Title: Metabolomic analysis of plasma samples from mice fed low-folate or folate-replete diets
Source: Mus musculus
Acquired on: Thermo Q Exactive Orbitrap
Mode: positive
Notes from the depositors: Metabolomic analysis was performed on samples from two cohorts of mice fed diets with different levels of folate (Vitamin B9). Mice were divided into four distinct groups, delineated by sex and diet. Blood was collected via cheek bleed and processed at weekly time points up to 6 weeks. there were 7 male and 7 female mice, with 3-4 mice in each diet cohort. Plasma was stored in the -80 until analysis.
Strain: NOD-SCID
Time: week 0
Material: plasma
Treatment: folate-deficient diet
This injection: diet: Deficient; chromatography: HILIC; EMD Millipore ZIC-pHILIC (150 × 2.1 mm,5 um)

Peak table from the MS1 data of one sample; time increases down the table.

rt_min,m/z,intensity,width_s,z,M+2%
11.19,87.399,1.9e5,40,-,-
11.19,815.691,1.1e5,30,-,-
11.21,291.155,4.5e5,12,-,-
11.21,652.430,2.1e5,20,-,-
11.21,751.342,1.5e5,7,-,-
11.21,212.081,1.5e5,10,-,-
11.23,309.165,1.5e6,12,1,-
11.23,300.891,1.9e5,31,-,-
11.23,683.087,1.2e5,7,-,-
11.25,788.608,7.6e5,68,-,-
11.25,744.535,3.4e5,7,-,-
11.25,715.568,2.2e5,7,-,-
11.27,276.195,4.0e5,237,-,-
11.27,217.155,1.6e5,12,-,-
11.27,223.144,1.4e5,25,-,-
11.29,142.086,1.4e5,64,-,-
11.31,291.129,1.4e6,10,1,-
11.31,205.118,1.0e6,11,-,-
11.31,123.964,2.1e5,108,-,-
11.31,714.325,1.3e5,7,-,-
11.31,130.123,1.1e5,8,-,-
11.33,789.615,3.4e5,52,-,-
11.33,369.351,1.2e5,105,-,-
11.33,618.180,1.1e5,28,-,-
11.35,812.669,1.4e5,32,-,-
11.37,176.147,5.0e5,18,-,-
11.37,762.589,2.4e5,57,-,-
11.37,653.562,1.9e5,11,-,-
11.37,772.582,1.9e5,53,-,-
11.39,405.161,5.6e5,8,-,-
11.39,822.853,1.7e5,15,-,-
11.39,212.176,1.7e5,47,-,-
11.39,809.585,1.2e5,32,-,-
11.39,179.991,1.1e5,45,-,-
11.43,291.118,2.7e5,10,-,-
11.43,704.576,2.3e5,59,-,-
11.43,136.022,1.4e5,90,-,-
11.43,154.044,1.4e5,61,-,-
11.43,158.129,1.2e5,11,-,-
11.45,233.124,6.6e5,10,-,-
11.45,683.221,3.4e5,5,-,-
11.45,334.124,2.4e5,8,-,-
11.45,204.147,2.3e5,13,-,-
11.45,238.155,1.8e5,25,-,-
11.45,313.175,1.6e5,146,-,-
11.47,112.087,1.3e6,44,-,-
11.47,242.642,8.6e5,12,2,-
11.47,710.738,1.4e5,11,-,-
11.49,734.567,2.3e5,63,-,-
11.49,205.086,1.3e5,37,-,-
11.51,811.665,2.2e5,56,-,-
11.51,131.107,1.3e5,67,-,-
11.53,164.128,7.4e5,17,-,-
11.53,298.052,3.2e5,10,-,-
11.53,465.051,1.7e5,7,-,-
11.53,744.585,1.5e5,5,-,-
11.53,283.018,1.5e5,10,-,-
11.55,430.098,7.2e5,12,1,-
11.55,434.105,2.3e5,10,-,-
11.55,452.080,1.5e5,10,-,-
11.57,449.076,1.4e6,11,1,8
11.57,471.059,1.8e5,12,-,-
11.57,781.760,1.5e5,7,-,-
11.59,116.071,1.5e6,18,-,-
11.59,129.102,8.7e5,17,-,-
11.59,358.200,1.3e5,10,-,-
11.61,130.086,9.8e5,23,-,-
11.61,277.103,9.8e5,10,-,-
11.61,84.081,1.2e5,12,-,-
11.61,70.065,1.1e5,14,-,-
11.63,290.145,5.2e5,11,-,-
11.65,392.055,2.3e5,11,-,-
11.65,515.249,1.8e5,8,-,-
11.65,175.119,1.7e5,23,-,-
11.67,233.149,1.5e5,12,-,-
11.67,326.143,1.5e5,5,-,-
11.71,138.055,2.6e5,103,-,-
11.71,298.137,1.8e5,8,-,-
11.71,141.051,1.2e5,37,-,-
11.73,689.209,1.3e5,11,-,-
11.77,290.087,2.0e5,81,-,-
11.77,220.925,2.0e5,61,-,-
11.77,433.203,1.7e5,10,-,-
11.79,164.930,2.2e5,68,-,-
11.79,405.199,1.8e5,45,-,-
11.79,133.097,1.5e5,10,-,-
11.79,217.106,1.4e5,16,-,-
11.81,262.139,7.9e5,12,-,-
11.83,157.170,8.3e5,55,-,-
11.85,224.139,1.6e5,31,-,-
11.91,218.150,9.3e5,14,1,-
11.91,873.356,1.5e5,8,-,-
11.93,128.953,2.8e5,36,-,-
11.99,205.155,6.2e5,29,-,-
11.99,201.984,3.7e5,13,-,-
12.05,307.083,9.4e5,11,2,-
12.05,250.051,8.4e5,32,-,-
12.05,310.087,8.1e5,12,2,-
12.05,259.140,3.0e5,16,-,-
12.05,298.187,1.4e5,12,-,-
12.07,619.165,1.4e6,12,1,11
12.07,188.116,2.0e5,8,-,-
12.07,375.223,1.3e5,8,-,-
12.09,635.141,3.1e5,12,-,-
12.09,641.148,2.7e5,12,-,-
12.09,873.579,1.4e5,10,-,-
12.09,209.129,1.2e5,11,-,-
12.17,734.567,2.2e5,32,-,-
12.19,175.144,8.9e5,10,-,-
12.19,556.137,1.4e5,11,-,-
12.21,787.664,1.8e5,17,-,-
12.21,177.102,1.4e5,8,-,-
12.23,873.385,2.3e5,7,-,-
12.23,161.079,1.2e5,10,-,-
12.27,673.229,3.4e5,94,-,-
12.27,262.888,3.4e5,13,-,-
12.27,164.920,3.0e5,14,-,-
12.27,814.686,3.0e5,42,-,-
12.27,735.828,2.8e5,10,-,-
12.27,202.997,2.2e5,14,-,-
12.27,798.844,1.4e5,9,-,-
12.29,142.939,5.7e5,14,-,-
12.29,811.665,2.2e5,22,-,-
12.31,176.961,4.4e5,11,-,-
12.31,137.983,2.8e5,11,-,-
12.31,864.575,2.0e5,9,-,-
12.31,776.567,1.6e5,7,-,-
12.31,237.911,1.4e5,14,-,-
12.33,252.977,1.6e5,6,-,-
12.33,220.916,1.5e5,8,-,-
12.35,248.021,2.1e5,5,-,-
12.35,212.175,2.0e5,19,-,-
12.37,813.682,4.7e5,46,-,-
12.37,133.028,2.2e5,7,-,-
12.37,470.880,1.9e5,7,-,-
12.37,465.925,1.7e5,6,-,-
12.37,193.133,1.2e5,27,-,-
12.38,290.072,2.2e5,12,-,-
12.40,151.626,4.1e5,18,-,-
12.40,822.074,2.7e5,12,-,-
12.40,212.081,1.6e5,72,-,-
12.42,212.014,2.0e5,35,-,-
12.44,210.061,9.1e5,8,-,-
12.44,193.034,3.5e5,7,-,-
12.44,353.997,2.5e5,5,-,-
12.44,147.029,1.8e5,5,-,-
12.46,312.971,3.5e5,9,-,-
12.48,776.680,2.7e5,13,-,-
12.48,230.990,2.5e5,5,-,-
12.48,86.060,1.5e5,9,-,-
12.50,256.030,9.0e5,13,-,-
12.50,297.056,6.2e5,14,-,-
12.50,274.040,3.5e5,14,-,-
12.50,407.030,3.2e5,8,-,-
12.50,177.102,2.3e5,25,-,-
12.52,236.998,4.3e5,12,-,-
12.52,736.016,2.3e5,15,-,-
12.52,278.012,2.2e5,29,-,-
12.52,212.177,1.6e5,45,-,-
12.54,402.226,3.0e5,12,-,-
12.54,347.093,2.3e5,11,-,-
12.54,309.165,1.5e5,48,-,-
12.56,755.686,4.1e5,13,-,-
12.56,128.107,1.3e5,7,-,-
12.58,155.079,4.1e5,16,-,-
12.60,70.065,5.9e5,18,-,-
12.60,163.108,3.4e5,19,-,-
12.60,128.071,1.7e5,21,-,-
12.60,134.094,1.5e5,9,-,-
12.60,357.249,1.5e5,15,-,-
12.60,173.154,1.2e5,14,-,-
12.62,344.184,5.5e5,13,-,-
12.62,165.088,4.6e5,49,-,-
12.62,242.161,1.4e5,9,-,-
12.64,231.145,1.5e5,15,-,-
12.64,164.920,1.5e5,13,-,-
12.66,177.061,2.7e5,14,-,-
12.68,218.150,5.8e5,14,-,-
12.68,755.633,5.8e5,7,-,-
12.68,776.568,3.7e5,6,-,-
12.68,376.123,2.5e5,12,-,-
12.68,186.124,1.6e5,42,-,-
12.70,381.078,1.6e5,5,-,-
12.72,289.150,1.7e5,27,-,-
12.74,156.077,1.2e6,50,-,-
12.74,123.964,1.3e5,39,-,-
12.78,716.513,1.6e5,13,-,-
12.78,798.724,1.6e5,7,-,-
12.80,188.139,1.8e5,15,-,-
12.80,110.071,1.7e5,46,-,-
12.80,782.568,1.3e5,13,-,-
12.83,143.118,1.6e5,15,-,-
12.83,257.149,1.2e5,36,-,-
12.85,755.657,1.8e5,23,-,-
12.85,822.100,1.7e5,8,-,-
12.87,84.081,4.1e5,19,-,-
12.87,205.092,1.5e5,14,-,-
12.89,183.110,3.3e5,15,-,-
12.89,755.794,2.7e5,6,-,-
12.91,144.102,7.1e5,18,-,-
